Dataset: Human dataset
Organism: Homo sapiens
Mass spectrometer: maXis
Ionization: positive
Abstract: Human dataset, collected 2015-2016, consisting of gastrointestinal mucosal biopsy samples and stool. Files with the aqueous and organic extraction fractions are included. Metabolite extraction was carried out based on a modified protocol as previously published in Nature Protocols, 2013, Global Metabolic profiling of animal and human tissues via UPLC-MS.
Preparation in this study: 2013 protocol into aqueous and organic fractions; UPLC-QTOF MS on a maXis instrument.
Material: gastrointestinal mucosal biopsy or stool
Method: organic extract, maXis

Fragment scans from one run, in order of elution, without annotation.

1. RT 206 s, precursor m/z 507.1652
Peak m/z: 105.0696,133.0641,134.0670,189.0205,190.0264,207.0314,225.0414,226.0452,243.0515,244.0577,245.0529,282.0674,285.0658,300.0798,318.0715,328.0739,339.0870,354.0530,357.0981,373.0681,375.1088,376.1115
height: 0.081,0.806,0.138,0.898,0.120,0.750,1.000,0.146,0.603,0.069,0.059,0.145,0.067,0.075,0.093,0.072,0.116,0.071,0.385,0.076,0.428,0.107

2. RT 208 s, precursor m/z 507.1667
Peak m/z: 103.0689,133.0627,133.0854,134.0694,189.0202,207.0303,208.0387,221.1440,225.0420,226.0473,243.0518,245.0542,261.0644,265.1311,266.1712,277.2053,335.0425,339.0918,357.0982,372.0570,375.1071,395.1955
height: 0.161,0.950,0.164,0.160,0.769,0.976,0.179,0.181,1.000,0.159,0.927,0.135,0.154,0.161,0.253,0.151,0.144,0.265,0.470,0.173,0.473,0.148

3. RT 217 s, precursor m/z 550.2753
Peak m/z: 95.0832,104.1091,109.0645,121.0639,127.0555,129.0537,129.0732,132.0554,151.0738,155.0726,161.0954,184.0718,203.1770,206.0089,213.1087,242.1190,276.1104,276.1434,294.2276,384.0274,391.2426,407.2674
height: 0.170,0.277,0.178,0.221,0.175,0.275,0.170,0.180,0.175,0.195,0.299,1.000,0.202,0.175,0.209,0.182,0.173,0.170,0.204,0.190,0.192,0.192

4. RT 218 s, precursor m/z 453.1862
Peak m/z: 115.9625,118.0935,139.9900,140.0630,148.0861,149.0989,159.0307,163.0388,165.9554,175.1545,210.9193,237.1445,247.0587,278.0426,317.9902,323.1921,339.1778,343.1861,376.1528,418.2008,451.2566,453.1863
height: 0.121,0.112,0.114,0.121,0.116,0.128,0.111,0.155,0.112,0.118,0.132,0.442,0.123,0.128,0.118,0.130,0.116,0.127,0.125,0.169,0.193,1.000

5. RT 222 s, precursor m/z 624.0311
Peak m/z: 477.9870,540.0038,622.0280
height: 0.050,0.117,1.000

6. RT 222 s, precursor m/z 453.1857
Peak m/z: 115.0482,125.0981,150.9810,154.0347,156.0816,158.0696,161.0298,161.0929,187.0732,190.0565,207.0944,230.0709,255.1186,257.1164,271.9511,273.1292,308.7955,323.2134,337.1965,341.2456,370.7328,453.1846
height: 0.071,0.061,0.068,0.058,0.074,0.058,0.066,0.068,0.062,0.064,0.071,0.064,0.065,0.058,0.059,0.076,0.058,0.120,0.062,0.062,0.061,1.000

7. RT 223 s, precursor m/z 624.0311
Peak m/z: 477.9869,540.0038,558.0146,622.0283
height: 0.046,0.139,0.043,1.000

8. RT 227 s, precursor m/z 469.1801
Peak m/z: 108.0455,133.0632,134.0659,139.0040,151.0743,159.0531,183.1047,193.0709,208.0337,232.0469,245.0637,301.1072,302.1046,314.9032,319.1160,320.1240,322.2079,452.1773,461.2032,467.1668,467.2870,469.1809
height: 0.057,0.359,0.072,0.060,0.075,0.065,0.067,0.064,0.057,0.060,0.088,0.100,0.057,0.058,0.375,0.075,0.062,0.059,0.058,0.057,0.064,1.000

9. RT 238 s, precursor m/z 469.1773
Peak m/z: 123.0777,133.0640,134.0687,150.0505,184.0649,185.0852,189.0232,195.1420,197.1069,223.1509,277.1394,278.1378,284.1991,290.1037,304.1466,311.1201,319.1100,329.1224,332.2949,351.1895,467.2803,469.1761
height: 0.132,0.543,0.088,0.087,0.117,0.090,0.104,0.086,0.098,0.087,0.126,0.085,0.093,0.090,0.091,0.127,0.162,0.151,0.085,0.090,0.113,1.000

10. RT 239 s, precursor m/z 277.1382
Peak m/z: 99.9846,103.0559,105.0670,109.0988,129.0676,136.1188,145.0143,146.1055,147.0778,152.0489,152.9473,156.0803,171.1122,196.0284,203.0563,207.0297,220.1856,224.0516,224.1319,242.0365,268.1335,277.1373
height: 0.127,0.093,0.085,0.074,0.089,0.076,0.088,0.085,0.072,0.081,0.076,0.074,0.081,0.079,0.093,0.088,0.082,0.094,0.085,0.115,0.079,1.000

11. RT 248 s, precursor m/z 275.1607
Peak m/z: 99.9839,109.0644,120.9751,128.0589,128.1062,137.0912,138.9612,148.0352,161.0979,162.1593,177.0934,185.0540,187.1003,190.0373,194.0314,219.0893,226.9459,230.2424,237.0791,256.2613,257.2639,273.2358
height: 0.656,0.747,0.758,0.636,0.737,0.626,0.980,0.697,0.727,0.636,0.818,0.687,0.616,0.747,0.758,0.677,0.666,0.646,0.687,0.778,1.000,0.606

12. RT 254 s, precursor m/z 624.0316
Peak m/z: 477.9872,540.0043,622.0283
height: 0.054,0.121,1.000

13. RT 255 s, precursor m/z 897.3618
Peak m/z: 134.0662,159.0959,184.0756,187.1465,277.1351,318.1248,377.1171,417.1892,425.5087,451.1728,452.1755,453.1765,457.1567,467.1441,469.1765,471.7125,476.1133,543.1312,567.1748,624.2666,644.0120,665.7175
height: 0.101,0.083,0.106,0.080,0.114,0.087,0.087,0.083,0.084,1.000,0.266,0.113,0.086,0.227,0.160,0.092,0.083,0.109,0.092,0.096,0.114,0.091

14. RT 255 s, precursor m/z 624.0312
Peak m/z: 477.9872,540.0037,622.0283
height: 0.047,0.105,1.000

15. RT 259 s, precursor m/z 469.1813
Peak m/z: 109.0291,125.0313,133.0650,171.1005,180.0977,190.0591,197.1196,207.0192,209.0468,209.1158,225.0461,229.1219,244.9665,259.1204,275.1036,280.1295,308.1308,314.1698,314.9277,371.1536,464.8471,469.1777
height: 0.090,0.086,0.161,0.086,0.086,0.087,0.087,0.087,0.104,0.144,0.166,0.092,0.093,0.126,0.100,0.100,0.111,0.087,0.096,0.098,0.089,1.000

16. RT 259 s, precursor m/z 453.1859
Peak m/z: 139.0859,152.9903,155.0724,163.0463,175.9973,213.1304,218.7620,220.1224,258.1627,263.1368,268.0706,280.1211,291.9847,295.9175,313.2790,315.9727,320.1111,321.1382,323.0397,340.2583,347.8424,453.1852
height: 0.099,0.102,0.098,0.084,0.084,0.093,0.094,0.083,0.099,0.084,0.083,0.082,0.106,0.113,0.091,0.098,0.149,0.170,0.083,0.099,0.086,1.000

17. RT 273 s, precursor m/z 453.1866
Peak m/z: 88.9068,110.9742,119.0837,133.0633,135.0815,151.0713,169.0475,184.0704,209.0785,221.0318,222.0644,243.0569,269.1052,282.2845,288.8514,314.2192,333.2005,340.1155,353.1268,392.3139,451.2932,453.1869
height: 0.061,0.062,0.064,0.118,0.075,0.068,0.058,0.216,0.058,0.058,0.058,0.069,0.061,0.061,0.060,0.058,0.119,0.058,0.070,0.058,0.094,1.000

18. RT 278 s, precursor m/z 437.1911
Peak m/z: 98.9754,103.0527,109.0021,109.0643,117.0717,132.1053,144.0261,145.0968,164.9299,194.0395,223.0636,232.0740,241.1485,265.0782,287.1174,295.1930,303.1162,304.1150,334.3042,355.1091,376.8929,437.1897
height: 0.020,0.023,0.019,0.019,0.018,0.021,0.018,0.020,0.020,0.025,0.024,0.021,0.018,0.024,0.019,0.023,0.027,0.035,0.021,0.018,0.020,1.000

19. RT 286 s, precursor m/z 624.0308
Peak m/z: 477.9869,540.0039,622.0284
height: 0.043,0.118,1.000

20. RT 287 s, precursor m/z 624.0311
Peak m/z: 477.9874,540.0048,558.0153,622.0283
height: 0.054,0.132,0.043,1.000

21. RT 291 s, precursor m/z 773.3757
Peak m/z: 175.0145,231.0760,275.0670,331.1293,332.1312,387.1916,388.1944
height: 0.087,0.044,0.067,1.000,0.166,0.631,0.134

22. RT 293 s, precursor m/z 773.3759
Peak m/z: 175.0123,184.0709,227.0517,231.0743,275.0646,317.1101,331.1286,331.1959,331.9210,332.1423,335.1082,358.2064,359.2123,387.1897,387.2468,388.1905,409.1675,437.1907,453.1888,516.1477,655.3774,739.1042
height: 0.181,0.343,0.127,0.146,0.172,0.160,0.979,0.125,0.127,0.256,0.130,0.151,0.330,0.950,0.143,0.391,0.162,1.000,0.163,0.155,0.127,0.160

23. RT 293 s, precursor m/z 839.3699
Peak m/z: 184.0718,221.1175,334.1555,351.2058,367.1971,375.1444,376.1373,390.0691,409.1755,421.2123,425.3242,426.2224,437.1888,438.1932,453.1852,454.1866,455.1894,456.1075,457.1014,504.3346,583.0963,775.7933
height: 0.113,0.063,0.063,0.060,0.057,0.099,0.063,0.057,0.074,0.080,0.075,0.059,0.190,0.115,1.000,0.322,0.154,0.060,0.065,0.057,0.076,0.063

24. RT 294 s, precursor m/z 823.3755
Peak m/z: 184.0714,205.1053,255.1344,307.0305,334.0464,373.9314,388.1125,390.1868,407.2329,411.2719,437.1915,438.1943,439.1922,443.2305,445.1702,453.1596,477.0461,632.3930,647.0532,673.0870,709.3554,710.3682
height: 0.096,0.059,0.064,0.062,0.061,0.059,0.062,0.062,0.124,0.076,1.000,0.336,0.093,0.067,0.062,0.087,0.060,0.061,0.062,0.069,0.076,0.085

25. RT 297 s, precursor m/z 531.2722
Peak m/z: 119.0855,120.0881,133.0641,135.0794,263.1266
height: 1.000,0.086,0.165,0.092,0.107

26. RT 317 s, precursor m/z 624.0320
Peak m/z: 477.9871,540.0042,622.0282
height: 0.043,0.120,1.000

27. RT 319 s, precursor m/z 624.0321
Peak m/z: 477.9870,540.0051,622.0283
height: 0.047,0.118,1.000

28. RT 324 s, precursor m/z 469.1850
Peak m/z: 123.0809,165.0892,169.8316,181.0834,183.1786,184.0724,185.0754,188.9237,201.0632,218.1012,241.1025,251.9220,270.0859,287.8457,292.2805,296.2923,336.0842,375.1472,381.0377,390.2694,393.1926,469.1851
height: 0.056,0.051,0.047,0.052,0.049,0.165,0.059,0.047,0.089,0.057,0.048,0.049,0.054,0.050,0.053,0.080,0.066,0.049,0.050,0.055,0.073,1.000

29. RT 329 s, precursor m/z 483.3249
Peak m/z: 104.1062,124.9992,166.0606,184.0725,185.0753,299.2566,464.3120,483.3253
height: 0.238,0.103,0.042,1.000,0.094,0.083,0.054,0.062

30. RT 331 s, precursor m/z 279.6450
Peak m/z: 98.9852,110.9748,118.9194,124.9989,135.9229,136.9300,143.0000,154.9399,162.9471,165.0330,166.0610,180.9543,181.0277,184.0710,184.0931,187.9244,191.0197,198.9683,210.9684,240.0970,252.2636,264.2682
height: 0.301,0.377,0.267,0.527,0.334,0.295,0.177,0.241,0.458,0.262,0.325,0.476,0.158,1.000,0.161,0.170,0.194,0.213,0.156,0.521,0.508,0.563

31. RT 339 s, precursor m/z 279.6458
Peak m/z: 104.1067,112.9893,118.9215,119.0134,124.9994,136.9309,144.9439,154.9411,161.1333,162.9456,167.0507,170.9036,180.9116,180.9557,184.0724,192.9581,194.9769,198.9670,210.9677,216.9776,240.0988,269.9880
height: 0.831,0.438,0.267,0.138,0.296,0.686,0.142,0.250,0.205,0.440,0.154,0.140,0.205,0.556,1.000,0.226,0.136,0.234,0.168,0.187,0.164,0.156

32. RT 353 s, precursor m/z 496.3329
Peak m/z: 104.1055,124.9973,166.0588,184.0713,185.0723,258.1038,313.2664,478.3190,496.3307
height: 0.366,0.159,0.047,1.000,0.115,0.053,0.111,0.101,0.271

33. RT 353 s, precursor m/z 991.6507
Peak m/z: 104.1048,184.0692,478.3185,496.3306,497.3321,498.3338,991.6512
height: 0.131,0.257,0.055,1.000,0.311,0.047,0.195

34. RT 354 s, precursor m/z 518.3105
Peak m/z: 104.1047,146.9780,184.0681,313.2657,314.2700,459.2380,460.2404,461.2415,518.3100
height: 0.287,0.215,0.046,0.232,0.059,1.000,0.228,0.041,0.133

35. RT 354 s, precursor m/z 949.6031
Peak m/z: 104.1045,184.0684,478.3196,496.3286,497.3312,498.3332
height: 0.130,0.254,0.050,1.000,0.242,0.041

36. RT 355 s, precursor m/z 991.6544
Peak m/z: 104.1052,184.0699,478.3184,496.3320,497.3331,498.3341,991.6531
height: 0.247,0.401,0.124,1.000,0.564,0.077,0.243

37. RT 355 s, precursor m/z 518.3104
Peak m/z: 104.1051,146.9780,313.2662,314.2689,459.2381,460.2408,461.2435,518.3107
height: 0.293,0.164,0.229,0.046,1.000,0.203,0.042,0.117

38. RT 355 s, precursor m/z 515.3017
Peak m/z: 104.1050,146.9785,184.0688,313.2654,314.2706,459.2376,460.2399,478.3172
height: 0.313,0.175,0.050,0.271,0.043,1.000,0.081,0.083

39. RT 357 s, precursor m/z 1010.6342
Peak m/z: 104.1049,184.0711,237.7328,254.9548,313.2733,339.2837,386.1698,413.2208,417.2348,459.2422,460.2457,496.3300,497.3341,509.3249,518.3156,519.3133,520.3271,524.2709,524.6187,534.3021,729.8546,926.5505
height: 0.443,0.215,0.062,0.062,0.073,0.137,0.061,0.058,0.061,0.395,0.086,0.489,0.100,0.057,1.000,0.374,0.077,0.058,0.059,0.061,0.058,0.063

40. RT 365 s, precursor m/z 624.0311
Peak m/z: 477.9869,540.0038,558.0146,622.0283
height: 0.057,0.120,0.041,1.000

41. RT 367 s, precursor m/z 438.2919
Peak m/z: 155.0074,266.2798,267.2823,284.2892,285.2932,364.2543,420.2797,438.2899
height: 0.071,1.000,0.182,0.232,0.053,0.054,0.052,0.084

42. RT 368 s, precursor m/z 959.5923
Peak m/z: 216.0578,308.2885,339.2837,340.2860,419.2468,462.2894,463.2941,480.3009,481.3029,482.3053
height: 0.048,0.059,0.798,0.198,0.064,0.217,0.047,1.000,0.213,0.043

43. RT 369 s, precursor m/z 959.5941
Peak m/z: 216.0585,308.2884,339.2835,340.2860,419.2474,462.2895,463.2932,480.2999,481.3036,522.3461
height: 0.073,0.057,0.960,0.223,0.095,0.255,0.055,1.000,0.286,0.096

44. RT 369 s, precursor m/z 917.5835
Peak m/z: 155.0085,184.0696,216.0587,265.2458,266.2794,284.2884,308.2883,339.2835,340.2874,364.2566,419.2484,420.2787,438.2901,439.2937,462.2890,463.2965,480.3004,481.3028,482.3090
height: 0.074,0.079,0.066,0.060,0.129,0.116,0.120,1.000,0.230,0.040,0.102,0.080,0.562,0.116,0.237,0.060,0.747,0.187,0.051

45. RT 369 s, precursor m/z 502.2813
Peak m/z: 120.9624,147.1111,157.0985,184.0713,194.9984,339.2828,340.2834,361.2675,363.2827,379.2719,380.2828,441.2315,442.2354,443.2378,457.1961,459.2395,460.2428,461.2437,475.2014,476.2043,493.2121,502.2799
height: 0.110,0.051,0.051,0.099,0.165,0.534,0.167,0.066,0.051,0.106,0.054,0.197,0.057,0.051,0.069,1.000,0.289,0.077,0.182,0.101,0.065,0.117

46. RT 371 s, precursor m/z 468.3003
Peak m/z: 142.0245,155.0079,184.0693,296.2880,327.2823,328.2869,329.2872
height: 0.051,0.071,0.155,0.096,1.000,0.151,0.043

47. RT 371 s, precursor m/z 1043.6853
Peak m/z: 104.1052,184.0699,504.3358,522.3469,523.3496,524.3518,1043.6841
height: 0.125,0.203,0.057,1.000,0.271,0.046,0.105

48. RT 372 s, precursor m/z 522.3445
Peak m/z: 104.1045,124.9965,184.0694,185.0707,339.2789,504.3297,522.3416
height: 0.318,0.112,1.000,0.087,0.055,0.061,0.240

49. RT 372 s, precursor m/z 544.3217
Peak m/z: 104.1040,146.9771,184.0670,339.2777,485.2491,486.2525,544.3192
height: 0.241,0.161,0.050,0.169,1.000,0.213,0.139

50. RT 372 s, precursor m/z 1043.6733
Peak m/z: 104.1039,184.0676,504.3288,522.3402,523.3431,524.3460,1043.6725
height: 0.149,0.249,0.065,1.000,0.267,0.065,0.103

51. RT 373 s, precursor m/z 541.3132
Peak m/z: 104.1039,146.9773,184.0656,339.2780,485.2492,486.2529,504.3277
height: 0.235,0.162,0.053,0.195,1.000,0.090,0.053

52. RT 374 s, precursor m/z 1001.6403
Peak m/z: 104.1056,184.0697,339.2780,389.2983,504.3393,522.3465,523.3505,524.3513
height: 0.101,0.248,0.067,0.068,0.047,1.000,0.356,0.080

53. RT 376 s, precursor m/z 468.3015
Peak m/z: 155.0081,216.0582,296.2892,297.2924,327.2835,328.2863
height: 0.051,0.042,0.181,0.044,1.000,0.234

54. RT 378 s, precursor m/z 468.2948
Peak m/z: 98.9804,155.0051,173.0154,296.2843,327.2789,328.2816
height: 0.043,0.044,0.044,0.235,1.000,0.198

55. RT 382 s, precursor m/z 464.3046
Peak m/z: 98.9819,155.0067,184.0697,292.2936,293.2960,310.3035,311.3060,390.2691,446.2959,464.3048
height: 0.046,0.096,0.047,1.000,0.253,0.344,0.088,0.084,0.105,0.126

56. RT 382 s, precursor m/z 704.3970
Peak m/z: 104.1021,137.0554,146.9794,166.0597,184.0687,185.0728,261.2504,313.2681,314.2629,339.2869,389.0925,417.2036,437.1772,441.2216,521.3353,522.3372,523.3354,645.3245,645.4433,646.3320,647.3333,704.3954
height: 0.045,0.065,0.106,0.045,0.620,0.063,0.054,0.121,0.076,0.097,0.069,0.054,0.046,0.069,1.000,0.260,0.058,0.639,0.054,0.235,0.073,0.432

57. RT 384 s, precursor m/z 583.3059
Peak m/z: 98.9811,124.9972,155.0048,166.0564,184.0672,185.0716,317.0538,341.2946,342.2945,439.2952,557.9973,581.3466
height: 0.050,0.074,0.538,0.047,1.000,0.113,0.046,0.151,0.046,0.055,0.081,0.044

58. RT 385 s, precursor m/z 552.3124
Peak m/z: 97.0600,109.0964,115.0363,123.1107,133.0450,143.0656,155.0064,184.0674,189.0692,190.0745,209.0139,215.0988,251.0200,266.2743,267.2798,279.2583,313.2596,339.2804,364.2494,365.2497,411.2981,412.2974
height: 0.101,0.080,0.361,0.092,0.071,0.091,0.074,0.137,1.000,0.092,0.086,0.078,0.146,0.472,0.252,0.187,0.073,0.094,0.444,0.096,0.381,0.126

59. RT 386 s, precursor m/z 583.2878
Peak m/z: 98.9772,111.1095,124.9906,155.0008,156.0012,184.0613,185.0650,186.0673,267.2535,317.0425,341.2818,342.2880,429.2934,439.2777,557.9751,565.2761,580.3253,581.3275
height: 0.168,0.046,0.095,0.873,0.072,1.000,0.240,0.055,0.077,0.090,0.299,0.115,0.051,0.055,0.059,0.046,0.083,0.078

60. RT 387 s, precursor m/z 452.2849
Peak m/z: 154.9996,280.2814,281.2845,298.2903,299.2929,378.2516,434.2774,452.2849
height: 0.095,1.000,0.334,0.344,0.074,0.086,0.065,0.139

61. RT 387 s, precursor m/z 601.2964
Peak m/z: 98.9779,155.0002,173.0092,184.0613,335.0491,341.2826,342.2865
height: 0.059,0.171,0.043,0.103,0.046,1.000,0.277

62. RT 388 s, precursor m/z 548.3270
Peak m/z: 104.0981,124.9907,184.0585,185.0630,365.2751,530.3154,548.3271
height: 0.191,0.058,1.000,0.050,0.056,0.067,0.193

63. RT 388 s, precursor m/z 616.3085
Peak m/z: 109.0916,124.9982,145.0646,146.9713,174.0672,184.0573,317.1839,318.1720,321.2132,325.1820,331.9290,341.2747,411.2744,433.2581,434.2625,435.2699,436.2679,459.1845,557.2384,558.2446,560.2571,616.3065
height: 0.075,0.064,0.070,0.109,0.114,0.221,0.077,0.085,0.263,0.071,0.065,0.106,0.223,1.000,0.379,0.086,0.083,0.068,0.361,0.161,0.066,0.188
